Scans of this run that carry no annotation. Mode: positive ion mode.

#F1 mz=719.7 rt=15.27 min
(411.6, 10);(465.5, 5);(483.6, 8);(501.4, 5);(629.5, 34);(641.6, 8);(659.6, 100);(660.5, 13);(661.5, 6);(701.6, 43)

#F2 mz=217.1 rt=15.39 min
(129.8, 2);(171.0, 12);(189.0, 100);(199.1, 16)

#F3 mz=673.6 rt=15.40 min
(557.5, 55);(558.6, 19);(615.6, 57);(629.7, 13);(640.6, 14);(643.4, 28);(655.6, 100);(656.7, 19);(658.6, 62);(659.6, 16)

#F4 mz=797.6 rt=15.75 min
(471.5, 13);(487.4, 6);(551.5, 2);(619.6, 100);(649.5, 11)

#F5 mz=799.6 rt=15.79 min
(471.7, 5);(472.5, 5);(473.5, 4);(488.4, 4);(489.6, 3);(553.5, 2);(619.6, 18);(620.7, 36);(621.5, 100);(651.5, 7)

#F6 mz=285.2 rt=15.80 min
(147.1, 11);(187.1, 12);(201.2, 22);(211.1, 11);(227.2, 25);(229.2, 20);(239.0, 10);(255.3, 10);(257.3, 25);(267.3, 100)

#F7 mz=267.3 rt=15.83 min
(159.1, 13);(161.1, 10);(169.1, 14);(171.1, 19);(183.1, 24);(185.2, 16);(197.1, 33);(211.2, 100);(225.2, 47);(239.3, 20)

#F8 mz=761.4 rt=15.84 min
(525.6, 9);(543.5, 32);(639.5, 7);(657.7, 14);(675.7, 4);(699.7, 19);(717.7, 100);(743.6, 37)

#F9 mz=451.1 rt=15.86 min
(197.3, 14);(201.2, 19);(225.3, 28);(257.5, 24);(267.3, 86);(285.3, 98);(303.4, 81);(393.4, 68);(432.6, 19);(433.5, 100)

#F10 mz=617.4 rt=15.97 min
(365.5, 35);(379.4, 42);(383.4, 65);(431.5, 24);(449.5, 100);(467.5, 57);(527.5, 20);(573.6, 22);(581.6, 19);(599.6, 83)

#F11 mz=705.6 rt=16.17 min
(397.5, 14);(433.4, 39);(451.6, 89);(615.6, 100);(629.6, 17);(645.1, 12);(645.7, 40);(661.5, 14);(669.6, 75);(687.6, 41)

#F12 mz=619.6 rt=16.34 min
(363.4, 13);(397.6, 10);(415.5, 25);(433.5, 27);(451.5, 28);(469.5, 48);(487.6, 19);(547.5, 13);(583.4, 9);(601.5, 100)

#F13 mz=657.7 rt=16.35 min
(599.5, 100);(600.7, 10);(639.6, 4);(657.6, 13)

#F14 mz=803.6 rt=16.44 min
(567.5, 16);(585.6, 32);(681.7, 5);(699.7, 24);(715.8, 7);(717.7, 7);(741.7, 22);(743.6, 6);(759.6, 100);(785.6, 52)

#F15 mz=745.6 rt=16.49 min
(413.5, 15);(431.6, 15);(449.5, 21);(491.5, 12);(509.5, 14);(527.5, 13);(667.5, 28);(685.6, 80);(701.7, 31);(727.5, 100)

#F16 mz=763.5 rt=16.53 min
(413.3, 15);(467.5, 11);(481.8, 9);(527.5, 14);(685.5, 17);(701.6, 11);(719.7, 20);(727.6, 29);(745.0, 9);(745.6, 100)

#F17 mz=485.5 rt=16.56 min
(291.3, 9);(309.4, 8);(337.4, 10);(365.4, 11);(379.5, 11);(383.6, 13);(395.5, 9);(431.5, 11);(449.5, 64);(467.5, 100)

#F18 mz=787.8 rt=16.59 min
(491.6, 3);(509.5, 11);(569.5, 40);(665.5, 2);(683.6, 17);(725.8, 3);(727.6, 8);(743.6, 100);(744.7, 4);(769.6, 5)

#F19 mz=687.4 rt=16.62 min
(200.9, 29);(219.0, 22);(397.4, 15);(415.4, 20);(433.5, 68);(451.4, 100);(469.4, 64);(643.6, 33);(669.1, 17);(669.7, 54)

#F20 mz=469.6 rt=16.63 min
(251.3, 11);(269.4, 11);(353.4, 9);(363.5, 15);(379.4, 18);(381.3, 10);(395.5, 23);(397.5, 19);(433.5, 41);(451.4, 100)

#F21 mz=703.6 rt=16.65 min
(219.2, 7);(449.5, 45);(467.6, 52);(485.5, 16);(571.6, 12);(585.6, 9);(625.7, 21);(642.9, 16);(643.6, 100);(685.6, 72)

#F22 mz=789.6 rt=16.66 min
(535.6, 5);(553.6, 4);(571.5, 12);(667.6, 12);(685.7, 9);(711.6, 9);(727.7, 27);(729.5, 6);(745.6, 91);(771.7, 100)

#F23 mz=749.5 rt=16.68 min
(435.5, 3);(453.6, 8);(513.6, 6);(617.6, 3);(653.5, 7);(671.6, 22);(689.5, 53);(705.0, 3);(713.4, 4);(731.6, 100)

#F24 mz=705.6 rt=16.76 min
(415.5, 4);(433.3, 8);(451.3, 31);(469.4, 14);(487.5, 4);(615.5, 6);(633.5, 9);(661.4, 6);(669.6, 10);(687.7, 100)

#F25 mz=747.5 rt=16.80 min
(433.6, 15);(451.4, 19);(469.6, 11);(633.6, 16);(651.6, 12);(669.4, 57);(687.6, 95);(703.7, 18);(711.4, 11);(729.7, 100)

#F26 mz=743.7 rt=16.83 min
(467.4, 10);(525.5, 100);(623.6, 6);(639.7, 8);(641.6, 8);(681.6, 15);(683.6, 8);(685.5, 6);(699.6, 73);(725.6, 46)

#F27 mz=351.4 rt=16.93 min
(235.1, 42);(249.2, 13);(253.2, 12);(281.2, 59);(307.2, 19);(315.4, 11);(319.3, 10);(320.9, 8);(329.1, 9);(333.4, 100)

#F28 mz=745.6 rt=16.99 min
(431.5, 4);(509.5, 7);(527.6, 5);(623.5, 9);(641.6, 10);(683.6, 15);(685.7, 14);(701.7, 20);(709.6, 6);(727.6, 100)

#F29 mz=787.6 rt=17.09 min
(509.7, 3);(569.6, 43);(683.6, 22);(701.7, 2);(727.7, 6);(743.6, 100);(769.6, 4)

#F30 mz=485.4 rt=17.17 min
(257.3, 5);(363.3, 6);(377.3, 8);(395.4, 14);(413.5, 19);(425.5, 4);(431.4, 10);(439.4, 5);(449.4, 38);(467.4, 100)

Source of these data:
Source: Actaea racemosa
Acquired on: LTQ XL
Material: leaf extract
Data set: Analysis of botanicals and botanical supplements by LC-MS/MS-based molecular networking: approaches for annotating plant metabolites and authentication
